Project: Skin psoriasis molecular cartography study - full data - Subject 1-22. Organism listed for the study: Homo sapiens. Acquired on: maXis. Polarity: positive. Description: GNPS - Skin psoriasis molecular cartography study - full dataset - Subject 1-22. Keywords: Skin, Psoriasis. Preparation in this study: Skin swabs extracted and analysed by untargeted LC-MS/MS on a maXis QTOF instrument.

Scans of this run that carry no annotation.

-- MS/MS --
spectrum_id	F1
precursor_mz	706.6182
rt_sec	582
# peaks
706.6117  1.000
283.2602  0.990
703.5031  0.437
704.5723  0.437
169.2007  0.364
704.6845  0.354
155.0989  0.335
284.2610  0.325
192.1039  0.320
662.5720  0.320
703.9933  0.315
669.9766  0.306
447.7132  0.301
282.2716  0.296
195.1051  0.291
219.2066  0.291
157.1357  0.286
279.1607  0.286

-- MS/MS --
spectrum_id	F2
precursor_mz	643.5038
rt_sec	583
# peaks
643.5107  1.000
641.4954  0.961
333.1627  0.912
183.1081  0.736
640.5139  0.716
352.8060  0.706
209.1584  0.667
259.9270  0.657
90.9756  0.638
205.0758  0.638
334.1735  0.627
576.4872  0.627
451.2324  0.598
190.0154  0.588
423.2682  0.579
235.0257  0.569
513.3468  0.559
640.9626  0.549

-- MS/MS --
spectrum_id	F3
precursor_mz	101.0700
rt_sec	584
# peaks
101.0698  1.000

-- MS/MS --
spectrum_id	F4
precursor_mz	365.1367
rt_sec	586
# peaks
226.9535  1.000
252.8753  0.655
297.8551  0.571
85.9945  0.563
327.0482  0.546
249.7315  0.529
196.8642  0.496
365.1357  0.462
296.8541  0.454
263.9588  0.428
247.0621  0.395
363.1648  0.386
184.8883  0.378
298.9987  0.370
195.0664  0.353
329.8079  0.336
317.2895  0.294
97.0995  0.260

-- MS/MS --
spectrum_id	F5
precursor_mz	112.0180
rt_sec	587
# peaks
108.5223  1.000
99.5125  0.971
97.0075  0.743
109.5145  0.729
110.3336  0.557
101.6925  0.386
96.8431  0.086

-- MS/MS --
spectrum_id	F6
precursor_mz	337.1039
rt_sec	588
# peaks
337.1044  1.000
335.1877  0.414
130.1564  0.328
94.0042  0.317
190.9022  0.301
199.9390  0.210
258.8679  0.199
172.9662  0.177

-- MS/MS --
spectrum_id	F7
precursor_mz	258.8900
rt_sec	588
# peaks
90.9752  1.000
190.0324  0.409
216.9525  0.381
157.0713  0.321
201.0452  0.287
191.0203  0.282
217.8788  0.276
243.1658  0.232
242.0201  0.215
244.8302  0.193
246.1415  0.193
242.1655  0.138
139.1026  0.033

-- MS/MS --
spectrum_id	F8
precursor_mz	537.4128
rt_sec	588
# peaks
537.4111  1.000
410.8466  0.145
90.9739  0.141
158.9630  0.139
197.1239  0.136
123.0397  0.128
203.0543  0.128
95.0847  0.125
369.8023  0.121
502.6841  0.121
353.8232  0.113
198.8610  0.104
282.2991  0.104
523.4186  0.104
200.9522  0.097
311.1724  0.097
443.9240  0.095
184.8883  0.093

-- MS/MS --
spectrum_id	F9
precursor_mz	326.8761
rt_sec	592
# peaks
90.9778  1.000
158.9601  0.482
325.2064  0.352
111.0824  0.307
233.8996  0.307
154.9975  0.286
285.2824  0.246
269.1516  0.241
286.1561  0.226
262.8971  0.221
180.9010  0.216
243.0538  0.211
253.9050  0.211
264.9285  0.211
238.8755  0.201
184.8880  0.191
279.9021  0.176
192.8716  0.141

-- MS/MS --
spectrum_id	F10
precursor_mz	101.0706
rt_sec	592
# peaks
101.0693  1.000
100.0880  0.284
101.0109  0.252

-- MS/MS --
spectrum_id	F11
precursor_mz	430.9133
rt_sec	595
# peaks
226.9532  1.000
90.9771  0.504
158.9662  0.369
245.2312  0.228
190.0157  0.220
398.7948  0.205
362.9203  0.187
382.2682  0.175
429.1578  0.175
238.8939  0.164
175.1164  0.160
313.1950  0.157
108.0857  0.138
428.3346  0.123
227.9575  0.112
300.7990  0.112
429.2402  0.108
184.8825  0.104

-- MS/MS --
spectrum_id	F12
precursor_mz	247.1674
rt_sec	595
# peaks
247.1688  1.000
124.0874  0.464
160.9691  0.370
165.1168  0.344
204.9734  0.302
125.0899  0.240
111.0886  0.224
149.0805  0.214
181.9935  0.208

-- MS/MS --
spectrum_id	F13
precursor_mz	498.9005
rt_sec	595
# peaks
226.9501  1.000
362.9235  0.374
158.9668  0.323
457.2915  0.226
160.9666  0.218
496.4050  0.218
90.9757  0.206
228.9550  0.202
184.8922  0.198
295.0995  0.195
362.9601  0.187
307.1939  0.183
312.9663  0.171
451.3636  0.167
406.7461  0.163
206.9391  0.148
228.1736  0.148
250.8762  0.148

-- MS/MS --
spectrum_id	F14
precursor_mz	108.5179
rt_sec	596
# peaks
108.0794  1.000

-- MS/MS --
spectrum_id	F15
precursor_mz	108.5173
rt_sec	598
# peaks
98.0136  1.000
106.0111  0.146
87.0040  0.097
88.0027  0.095
104.0343  0.091
97.0272  0.083
89.0051  0.081
97.0095  0.069
93.0045  0.063
101.1230  0.063
90.9492  0.053
98.0619  0.021

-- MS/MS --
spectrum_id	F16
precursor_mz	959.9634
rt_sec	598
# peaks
959.9610  1.000
250.9395  0.569
370.7738  0.425
903.9999  0.425
220.9316  0.387
350.9012  0.375
301.0960  0.369
512.8299  0.363
813.5185  0.337
432.8439  0.331
344.1232  0.325
951.1121  0.325
501.1562  0.319
857.6127  0.319
918.1127  0.294
946.3849  0.294
632.6063  0.281
609.7709  0.275

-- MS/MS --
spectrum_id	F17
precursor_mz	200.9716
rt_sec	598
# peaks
200.9754  1.000
176.9683  0.994
117.9337  0.665
155.9719  0.658
137.9607  0.605
156.9850  0.585
179.9834  0.526
183.1542  0.441
143.9935  0.434
132.9649  0.421
160.9864  0.415
178.9839  0.415
143.9639  0.401
183.9865  0.368
114.9605  0.362
128.9526  0.362
159.9444  0.355
182.9686  0.349

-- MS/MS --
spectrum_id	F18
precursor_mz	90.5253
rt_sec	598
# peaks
88.0233  1.000
79.0163  0.467
89.0032  0.097
89.0229  0.079
87.0040  0.066

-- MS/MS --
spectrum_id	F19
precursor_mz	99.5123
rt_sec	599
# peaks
88.0231  1.000
97.0100  0.999
88.0039  0.507
97.0278  0.408
98.0067  0.344
96.0111  0.273
79.0163  0.264
87.0041  0.222
79.0004  0.193
89.0003  0.160

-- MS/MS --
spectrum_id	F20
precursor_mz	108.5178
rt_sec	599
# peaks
98.0126  1.000
87.0035  0.625
97.0331  0.300
88.0008  0.241
97.0082  0.232
96.0038  0.214
107.0092  0.204
106.0371  0.201
100.0167  0.180
92.9509  0.173
89.0033  0.170
86.0053  0.167
88.0251  0.152
90.9474  0.152
105.9778  0.102
87.9878  0.096

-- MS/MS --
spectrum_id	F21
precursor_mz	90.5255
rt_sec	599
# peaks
88.0233  1.000
79.0180  0.542
87.0022  0.160
88.9826  0.082
82.0226  0.079
86.9262  0.047
85.9356  0.042
78.9816  0.038
87.9673  0.032
79.1053  0.029
88.1025  0.025
78.9092  0.021

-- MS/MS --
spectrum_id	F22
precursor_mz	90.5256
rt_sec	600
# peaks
88.0219  1.000
79.0173  0.334
87.0040  0.251
83.9731  0.150
82.8945  0.070

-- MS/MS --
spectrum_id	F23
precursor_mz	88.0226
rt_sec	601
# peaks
86.0092  1.000
88.0212  0.906

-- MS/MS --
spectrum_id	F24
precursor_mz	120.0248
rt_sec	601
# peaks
120.0228  1.000
102.9711  0.910
84.9601  0.759
117.9811  0.526
99.9488  0.444
100.0154  0.436
102.0164  0.391
89.9660  0.376
97.0251  0.338
113.9608  0.316
110.9839  0.218
102.0385  0.143
100.0761  0.098
